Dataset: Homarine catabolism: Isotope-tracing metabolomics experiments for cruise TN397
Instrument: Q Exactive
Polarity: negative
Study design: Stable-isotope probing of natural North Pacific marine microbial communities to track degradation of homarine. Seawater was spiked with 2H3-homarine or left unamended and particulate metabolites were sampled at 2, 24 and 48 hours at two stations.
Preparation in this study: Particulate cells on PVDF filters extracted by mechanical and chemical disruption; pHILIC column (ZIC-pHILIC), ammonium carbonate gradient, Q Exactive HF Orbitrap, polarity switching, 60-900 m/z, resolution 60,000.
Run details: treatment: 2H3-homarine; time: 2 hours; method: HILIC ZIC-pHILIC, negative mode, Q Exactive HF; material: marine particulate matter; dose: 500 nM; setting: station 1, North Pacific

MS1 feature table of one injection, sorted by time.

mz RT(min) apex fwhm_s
216.089 11.36 4.5e4 15
441.038 11.38 1.6e5 8
289.054 11.38 1.0e5 10
178.036 11.38 8.7e4 11
289.042 11.38 7.6e4 13
140.046 11.38 5.2e4 31
135.067 11.38 5.1e4 21
535.151 11.39 1.7e5 6
88.039 11.39 1.1e5 10
190.073 11.39 5.4e4 36
162.078 11.39 5.3e4 8
100.970 11.39 4.5e4 6
127.050 11.42 1.9e5 9
331.115 11.42 9.2e4 10
61.004 11.42 8.2e4 19
214.081 11.42 6.7e4 6
169.098 11.42 5.4e4 24
325.031 11.42 4.0e4 10
101.060 11.44 2.2e5 50
91.039 11.44 5.0e4 8
191.056 11.44 4.6e4 9
195.051 11.46 1.2e5 8
131.045 11.46 8.4e4 8
319.028 11.46 6.9e4 6
61.005 11.46 6.8e4 21
185.082 11.46 4.4e4 17
61.001 11.47 3.7e5 8
173.045 11.47 1.4e5 18
167.043 11.47 6.9e4 7
243.099 11.47 6.6e4 11
185.041 11.47 4.8e4 10
61.027 11.50 8.8e4 9
213.074 11.52 9.4e4 9
129.055 11.52 7.3e4 42
211.912 11.53 6.0e4 26
215.033 11.53 5.0e4 15
112.014 11.53 4.3e4 19
219.051 11.55 1.2e5 9
132.983 11.55 9.3e4 16
171.006 11.55 5.0e4 11
